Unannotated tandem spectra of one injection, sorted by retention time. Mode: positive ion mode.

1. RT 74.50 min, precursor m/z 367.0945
187.1576	2
199.2312	2
243.1898	2
307.2282	4
308.9922	100
309.7302	2
311.2707	3
321.2459	4
325.3548	2
331.3045	6
339.4202	3
340.1204	36
348.6773	5
349.3084	30
350.3389	4

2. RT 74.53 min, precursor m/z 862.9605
128.8677	7
145.1914	6
184.0740	39
238.0845	8
376.8605	8
495.2405	14
536.8762	8
580.2047	9
605.6921	9
606.6805	7
648.0446	8
698.3439	9
783.7497	7
802.8840	10
843.9468	16
862.9708	100

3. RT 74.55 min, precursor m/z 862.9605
410.1956	4
495.3414	7
548.7670	3
549.7262	4
563.1210	3
563.7258	9
575.1836	3
577.7313	6
589.7151	2
591.6745	14
803.0178	4
803.7697	4
804.7748	27
844.1418	7
844.8737	27
845.9539	100
846.6016	3
853.5067	3

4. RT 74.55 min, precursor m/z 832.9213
96.1080	4
97.1023	4
105.0202	4
146.9815	4
148.8817	4
161.8294	4
184.0737	100
251.8413	4
298.3239	4
313.0576	4
378.1227	4
445.3875	4
482.3293	4
600.1584	4
617.5471	4
679.1941	4
702.2943	4
832.9305	32

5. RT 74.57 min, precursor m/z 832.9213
184.0941	23
355.1332	9
463.4940	22
464.4712	18
525.6442	4
547.5912	4
561.6234	14
581.4807	5
589.8724	5
647.7609	5
649.7494	7
691.9716	5
773.6636	25
774.7676	13
797.9282	6
800.9028	8
814.8211	68
815.9459	100

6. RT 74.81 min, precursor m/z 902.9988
195.1473	2
211.2187	4
603.6902	17
843.8348	3
868.1971	2
884.0060	5
885.1989	32
886.1125	100

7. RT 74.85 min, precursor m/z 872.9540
184.0284	20
370.2461	8
489.1990	7
492.4166	8
573.5319	7
575.5576	21
636.8282	50
652.7644	7
732.9189	7
811.0166	7
813.6043	20
814.7836	27
837.0638	10
838.0652	40
854.3935	26
855.0251	89
856.0380	100
856.7272	17

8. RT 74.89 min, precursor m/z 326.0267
143.1411	6
151.1698	11
183.0657	6
228.1623	7
235.2473	6
251.3027	6
262.3173	5
265.3333	25
266.2005	66
267.0583	19
280.3351	7
285.2028	5
291.3114	9
292.3257	6
294.0334	10
307.2819	45
308.3190	100
309.3795	13

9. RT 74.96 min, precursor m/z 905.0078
197.1681	2
211.1405	3
522.3572	2
533.6517	2
593.7518	3
603.6816	6
604.7162	6
605.6839	12
623.7018	2
634.8979	4
666.5882	2
845.0748	3
846.3514	5
870.0501	3
886.7971	34
887.9822	100
888.6074	6
895.7712	4

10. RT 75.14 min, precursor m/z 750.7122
91.0540	2
125.0002	8
184.0738	100
185.0778	23
186.0780	11
239.2915	2
410.0610	2
463.3318	3
582.4242	2
647.8621	2
671.3372	2
718.2029	2

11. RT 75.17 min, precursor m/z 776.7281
184.0737	100
185.0773	15
186.0780	5
280.2567	2
282.3179	3
286.1606	2
300.3252	2
385.2757	10
392.2916	4
576.2328	2
652.5991	7

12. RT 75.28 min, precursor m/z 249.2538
118.0235	32
132.0633	100
176.1295	3
231.2112	10

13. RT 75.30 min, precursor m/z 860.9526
492.5279	7
552.8356	5
563.4827	4
575.6706	3
576.7895	3
603.8754	4
676.6849	2
719.9896	7
758.8608	3
787.5875	2
800.9462	5
801.7988	9
802.8480	5
824.9698	4
826.1014	3
842.2299	4
843.1209	19
844.0435	100

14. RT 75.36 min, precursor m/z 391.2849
71.0417	12
113.0464	27
148.9882	100
166.9637	22
261.1707	14
279.1763	92

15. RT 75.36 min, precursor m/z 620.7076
619.6953	13
620.5270	1
620.7076	100
620.8889	1
620.9258	1
620.9741	1
621.0208	1

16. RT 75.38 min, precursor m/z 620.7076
619.8776	13
620.8752	100

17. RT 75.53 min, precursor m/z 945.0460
239.2235	2
558.5058	3
636.7067	4
643.5052	3
885.1744	4
887.0857	3
926.0693	6
927.0569	32
928.0989	100

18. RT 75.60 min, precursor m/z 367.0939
185.1380	2
265.2719	3
295.1852	3
307.1550	15
308.0995	5
309.0728	100
311.3721	2
321.3349	4
340.1551	42
348.3410	8
350.3640	2

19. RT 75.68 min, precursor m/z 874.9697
184.0819	8
562.7029	11
563.7612	12
575.6086	17
577.6908	11
578.6814	6
590.6802	6
591.7095	6
603.7415	12
618.9744	11
689.7268	4
815.6887	26
816.7555	15
838.8479	5
839.7834	11
857.0702	71
858.0140	100
858.8475	4

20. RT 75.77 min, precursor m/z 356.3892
81.9442	5
102.9583	7
197.0460	5
225.2184	9
229.0977	4
268.0952	8
273.1804	6
281.2595	4
294.3228	10
296.2048	14
297.2406	13
298.2583	9
311.1490	9
312.2415	18
314.2847	11
324.2755	7
337.3168	4
339.3774	100

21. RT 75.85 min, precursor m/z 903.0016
590.8362	39
591.8882	15
603.8604	6
618.8083	3
646.9011	14
647.8245	7
885.1614	68
886.1868	100

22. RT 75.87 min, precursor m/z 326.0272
222.9945	5
223.9786	10
224.9794	78
248.9734	2
266.0061	36
266.9901	100

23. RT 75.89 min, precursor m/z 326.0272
132.1358	14
137.1697	6
183.0503	8
213.1632	11
252.2218	9
254.7939	6
263.0218	6
265.1947	7
266.0677	92
267.0385	26
270.2254	11
279.1895	11
284.1461	23
290.2163	7
291.1777	7
306.7891	6
308.3110	100
309.2754	32

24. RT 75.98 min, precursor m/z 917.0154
309.3320	3
430.8903	5
604.7500	5
608.9481	10
622.8087	3
733.8230	6
831.8235	6
832.8096	9
839.7087	7
840.6127	4
853.9617	5
856.7457	6
857.8320	26
858.9224	17
880.9017	4
882.1229	8
898.8343	61
900.0436	100

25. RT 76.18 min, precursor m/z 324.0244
200.1447	8
221.1565	7
227.2571	7
235.2435	12
238.3020	11
253.2003	12
263.2349	12
264.1365	79
265.1795	51
266.1306	8
279.2592	8
280.2660	8
281.2453	10
282.1190	21
289.3079	8
305.3131	34
306.3615	100
307.3358	54

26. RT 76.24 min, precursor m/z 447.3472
85.0310	23
99.0529	14
141.0664	73
149.0315	6
289.1085	100
307.2563	32
429.4482	3
431.2395	3

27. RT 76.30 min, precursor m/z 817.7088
184.0312	100
185.0442	24
186.0739	7
799.9453	23

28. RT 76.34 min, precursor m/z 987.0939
239.1495	8
250.9988	6
588.6236	5
620.1755	5
628.5812	5
759.4041	5
825.0415	5
833.1317	5
840.9150	5
870.5199	5
871.7396	5
888.9641	5
901.9636	7
928.9777	6
950.3831	7
968.2188	6
969.0217	52
970.0590	100

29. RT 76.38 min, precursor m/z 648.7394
647.7264	47
648.3684	1
648.4728	1
648.5193	1
648.5675	1
648.7377	100
648.9219	1
648.9709	1
649.0193	1

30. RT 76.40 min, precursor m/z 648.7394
630.5976	100

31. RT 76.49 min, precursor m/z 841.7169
184.0204	100
756.6539	4
781.8970	5
782.8138	14
783.7072	4
805.7525	2
824.0004	33
824.7652	2

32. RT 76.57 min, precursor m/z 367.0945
92.9046	66
176.7913	57
185.1880	63
197.2226	59
206.8907	66
211.8958	68
224.9786	100
272.1605	51
278.0491	73
324.8163	78
326.1204	63
349.2516	65

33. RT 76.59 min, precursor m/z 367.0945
145.1576	3
152.8246	2
159.1469	3
175.1260	2
181.1273	3
241.2795	9
253.2805	3
255.3041	2
285.0581	3
307.2269	15
309.0494	100
324.3207	3
325.3050	3
331.3072	7
332.1760	4
340.0634	39
349.3150	41
350.3106	6

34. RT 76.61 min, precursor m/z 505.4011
281.3320	9
305.2869	7
375.7004	7
412.9986	6
429.3214	7
431.4182	9
445.4113	18
446.4501	9
447.3764	16
460.4649	8
462.5021	7
463.3500	6
469.4185	8
473.3105	5
486.2864	8
487.5555	100
488.4199	24
496.8813	9

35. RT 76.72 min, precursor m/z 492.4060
270.3097	23
321.2895	8
358.2385	7
362.3059	7
380.3802	7
396.1892	7
406.2932	7
429.4340	11
432.2593	30
433.3714	14
434.5176	6
447.4340	100
448.2696	11
450.8724	13
456.5156	15
474.4694	78
475.5086	73
483.6950	24

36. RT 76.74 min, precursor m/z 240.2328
69.0997	4
86.1068	23
86.9501	4
133.1156	6
135.9728	9
142.1305	4
154.1895	10
162.1722	4
163.1159	7
180.1499	59
181.1009	100
182.1200	74
184.1738	4
198.1880	17
199.1012	6
204.1671	7
222.1678	69
223.2154	64

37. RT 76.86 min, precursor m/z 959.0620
646.8661	62
647.8831	37
900.0979	6
900.9764	4
924.1355	4
941.1457	100
942.2095	93

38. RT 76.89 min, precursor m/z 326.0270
132.0848	10
197.8011	8
237.1491	10
239.1613	10
248.2798	9
263.2213	9
265.9887	94
267.0790	53
269.1982	8
270.2057	7
272.2974	10
284.0962	14
290.1864	15
291.2594	8
296.8880	8
307.3127	28
308.2254	100
309.1978	15

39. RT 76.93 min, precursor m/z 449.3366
86.1198	8
99.0878	9
141.1863	38
143.1591	8
149.0406	9
277.2212	8
289.1791	25
290.1714	58
291.2794	79
308.2763	18
309.3065	14
371.1522	8
389.4616	13
390.3625	8
391.2251	19
407.2687	10
431.4048	100
432.4527	21

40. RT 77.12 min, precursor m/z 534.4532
128.1381	13
296.3680	29
400.4895	12
418.4659	13
433.4765	18
434.9526	12
439.4380	17
457.5243	16
474.5559	15
476.3878	25
489.5995	14
492.4059	20
499.5563	12
504.5611	17
506.6113	11
515.7447	36
517.5544	100
526.1058	19

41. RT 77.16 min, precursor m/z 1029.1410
255.2251	6
320.2108	9
368.4035	6
390.2631	7
426.1736	6
480.5066	8
840.8701	7
859.7731	12
861.0344	9
894.3757	7
906.8588	9
943.8306	14
950.9468	8
992.1096	7
993.9327	8
1010.4861	13
1011.3195	72
1012.2580	100

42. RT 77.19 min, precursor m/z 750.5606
184.0164	100
185.0810	18
186.1090	10
311.1248	8
364.3613	67
387.1852	33
390.4017	48
494.4353	9
511.6583	9
594.8033	10
609.7502	22
626.5599	48
667.3546	8
692.6686	16
714.0844	9
715.6927	16
732.7827	69
733.7815	9

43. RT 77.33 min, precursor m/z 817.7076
184.0310	100
184.9874	20
186.0849	7
799.8738	31
800.9476	2

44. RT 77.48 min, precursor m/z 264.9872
121.1176	3
123.1258	8
132.1524	69
133.0536	100
134.0981	23
137.1295	7
147.9424	8
149.0351	7
169.0552	4
179.1994	6
191.1376	4
201.1771	3
205.1196	4
207.1346	11
223.1934	6
229.1542	5
246.2044	9
247.3014	63

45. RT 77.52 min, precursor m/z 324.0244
179.1191	11
180.0433	16
206.1571	11
224.2363	11
235.2446	14
238.1732	10
247.2533	19
251.0724	11
252.0884	13
261.1465	24
264.0878	100
265.1526	58
266.1592	21
267.2547	12
271.2098	13
282.2958	11
305.3799	43
307.3597	41

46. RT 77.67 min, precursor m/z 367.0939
111.0873	2
125.1313	2
159.1524	4
181.0509	3
195.1086	3
199.0246	3
237.2289	2
257.2556	3
265.1536	3
307.2750	16
308.1803	5
309.0643	100
321.3875	4
331.3629	7
339.3486	4
340.2191	28
349.3343	60
350.3254	8

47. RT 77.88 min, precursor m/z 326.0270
182.1111	4
195.2011	4
208.1766	4
211.0799	5
223.2036	7
227.2244	8
249.3105	5
251.2300	6
265.1827	11
266.0486	100
267.0584	30
268.1196	16
279.1360	4
284.2122	9
290.2854	12
294.3077	5
308.2227	57
309.2745	20

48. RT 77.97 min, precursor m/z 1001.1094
323.2279	20
563.6088	17
673.6783	18
677.5222	18
701.7722	17
770.5288	24
828.0974	18
838.6616	60
888.1035	27
915.6334	31
916.9314	70
942.3300	25
956.8324	30
965.9255	23
983.4792	72
984.3234	100
991.6754	26
1001.1058	90

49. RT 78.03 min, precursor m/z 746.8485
184.0739	17
746.8482	100

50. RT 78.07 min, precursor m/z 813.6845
183.9434	100
445.5413	8
753.7010	5
754.7387	8
755.6703	3
795.7647	32

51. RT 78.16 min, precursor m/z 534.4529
153.1371	11
255.2922	12
296.3528	15
433.5263	12
438.7213	12
447.4809	21
449.0994	11
474.3979	29
475.5561	21
476.4369	49
477.4492	15
478.7783	13
492.5982	11
498.5764	17
499.5392	32
516.5431	100
517.5562	90
525.8032	17

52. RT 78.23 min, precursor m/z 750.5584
98.9840	3
109.0937	3
125.0003	4
184.0737	100
185.0774	23
186.0780	9
249.8521	2
282.3162	4
283.3246	3
323.8459	2
338.3783	5
460.3032	2
550.6062	3
577.6497	5
635.9990	2
642.5408	2
670.8621	2
705.3004	2

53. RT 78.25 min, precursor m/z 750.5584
183.9912	100
185.1123	20
186.1697	18
361.3903	32
364.3461	89
387.3909	40
390.3395	82
392.4489	27
576.9156	30
577.8021	61
578.8222	15
580.0333	15
609.7125	32
626.6656	100
690.6171	25
692.6760	16
732.7565	47
733.7930	22

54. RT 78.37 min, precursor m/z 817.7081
183.9608	100
184.9845	23
186.0148	9
758.6526	4
799.8625	32
800.7620	4

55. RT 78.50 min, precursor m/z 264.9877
132.1386	3
133.1417	3
207.0035	5
221.9931	10
222.9772	100
223.9785	65
224.9793	29
247.9733	3
264.9872	67

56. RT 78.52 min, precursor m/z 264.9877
121.0359	4
127.1713	6
132.0704	81
133.1317	100
134.1376	11
135.0541	5
147.1894	3
181.1898	20
183.1483	5
195.1936	5
205.2231	16
208.1150	8
209.1767	5
219.1567	4
237.1684	9
246.2296	13
247.2755	64
247.9598	9

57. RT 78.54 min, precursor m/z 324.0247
222.9770	19
264.0034	44
264.9875	100

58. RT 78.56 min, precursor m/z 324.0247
179.1886	19
207.2057	11
227.2470	8
235.2529	11
247.1879	9
259.2894	8
261.2474	14
263.9622	100
265.1207	57
266.1772	26
267.2274	13
268.3218	8
278.2972	7
282.2126	8
287.3245	15
296.3655	26
305.2533	39
306.3527	78

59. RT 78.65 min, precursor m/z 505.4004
249.2547	10
289.1640	9
337.4188	9
403.4837	10
411.4438	10
416.3699	13
419.3102	14
420.4294	10
442.9029	15
445.3885	60
447.2606	48
463.4783	9
469.6673	10
473.6568	9
486.8419	24
487.4897	100
488.4983	30
496.8670	33

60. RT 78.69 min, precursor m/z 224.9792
109.0925	3
123.1173	3
133.1559	4
137.0497	3
139.0597	3
149.0842	3
164.0671	2
165.1646	8
166.1577	8
167.1700	2
179.0273	100
183.1621	7
184.0342	12
189.2094	10
197.0381	17
207.1479	50
208.2332	5

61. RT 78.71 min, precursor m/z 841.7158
183.9821	100
353.3065	2
552.7535	2
717.7499	3
756.7877	15
782.0222	10
782.7126	34
783.7875	9
794.6296	3
806.9041	3
823.8269	32
824.9242	2
832.6552	3

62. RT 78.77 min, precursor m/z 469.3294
329.1960	54
339.3644	7
353.2921	7
381.3279	7
385.1848	7
399.6936	6
409.3390	41
410.3238	23
411.2357	14
425.3219	7
430.3553	34
431.1594	14
433.3680	11
439.5136	100
450.4685	7
451.5184	75
452.4212	81
461.5401	12

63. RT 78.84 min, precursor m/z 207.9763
98.0034	1
101.8664	1
156.0848	1
166.0865	3
166.1601	1
177.7980	1
190.1214	2
190.1593	1
205.9085	1
207.9765	100

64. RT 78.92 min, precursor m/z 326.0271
152.0639	3
163.1457	3
181.2061	7
185.0877	4
191.1144	4
207.2637	4
238.2113	5
265.1527	7
266.1119	100
267.1337	36
268.0865	8
269.3077	6
283.2324	6
284.3148	10
285.1253	3
291.3123	9
308.3124	42
309.2988	18

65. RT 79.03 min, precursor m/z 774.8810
184.0739	14
774.8795	100

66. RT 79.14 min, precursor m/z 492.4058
224.0441	6
270.2816	15
289.3275	5
339.2602	6
407.2881	6
416.4396	6
422.5141	7
432.3654	28
433.3919	19
434.4106	7
435.3974	8
447.4356	100
450.4938	7
451.2610	5
461.3515	7
474.4724	53
475.5052	35
484.0940	11

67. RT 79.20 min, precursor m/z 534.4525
296.1814	15
319.1139	13
343.2170	12
431.4243	12
446.4387	12
447.5297	20
449.2602	11
450.5005	16
460.5578	12
461.6831	14
474.4432	40
475.3429	15
476.3994	78
492.3491	19
498.5641	16
499.5695	23
516.4739	100
517.4468	71

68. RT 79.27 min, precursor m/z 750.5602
184.0299	100
185.0237	38
361.3963	16
364.3318	71
365.4443	15
387.3942	45
390.4294	80
392.3985	16
594.8867	29
595.8925	79
596.8524	79
626.7533	83
627.7657	10
663.5099	15
692.7313	25
707.2376	13
732.6764	36
733.7508	17

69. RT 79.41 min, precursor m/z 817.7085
184.0234	100
184.9908	18
185.9569	7
758.7141	2
799.8115	28
800.8039	5

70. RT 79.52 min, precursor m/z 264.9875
133.1418	2
181.0239	2
207.0034	5
221.9932	9
222.9772	100
223.9785	63
224.9791	27
247.9729	2
264.9873	70

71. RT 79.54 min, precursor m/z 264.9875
123.0548	12
132.0944	100
133.0304	85
134.0939	18
135.0617	5
139.0787	11
149.0131	13
177.1747	8
181.0990	20
205.0367	10
207.1978	6
219.1273	26
221.0010	8
222.0874	7
223.1269	15
229.1947	5
237.1928	7
247.2076	87

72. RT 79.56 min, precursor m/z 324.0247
122.0974	6
168.1742	8
179.1148	38
180.0478	12
229.2544	11
264.0744	94
265.1282	64
266.0700	30
267.2743	17
268.2752	8
278.1286	7
279.3056	9
280.2920	7
281.9074	28
288.3571	12
305.3379	64
306.3045	100
307.2690	21

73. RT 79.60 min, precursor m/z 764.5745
184.1401	40
378.3491	16
464.8329	26
493.5654	40
521.6899	40
596.0487	34
623.6989	77
633.8022	19
640.7013	70
641.5634	15
679.5353	17
729.9811	16
731.3446	16
743.5977	17
746.5632	100
747.4833	64
748.0942	18
756.7167	26

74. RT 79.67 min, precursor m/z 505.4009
209.2018	8
293.3268	8
295.3029	14
389.6913	9
417.2592	17
419.7073	7
429.1074	11
434.5089	7
443.5375	7
445.3164	52
447.3989	35
463.5439	8
469.4623	9
486.9138	12
487.5943	100
488.5464	50
496.9524	11
497.5719	13

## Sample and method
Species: Homo sapiens
Acquired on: LTQ Orbitrap Velos
Study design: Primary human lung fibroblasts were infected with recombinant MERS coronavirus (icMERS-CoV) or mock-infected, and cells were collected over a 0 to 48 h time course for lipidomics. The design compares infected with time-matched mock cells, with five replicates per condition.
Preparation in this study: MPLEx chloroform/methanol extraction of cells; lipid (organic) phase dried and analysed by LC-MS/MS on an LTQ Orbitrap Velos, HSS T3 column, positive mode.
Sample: material: primary lung fibroblasts; treatment: icMERS-CoV infection; time: 48 h; method: lipidomics LC-MS/MS, positive mode, HSS T3, LTQ Orbitrap Velos
Project: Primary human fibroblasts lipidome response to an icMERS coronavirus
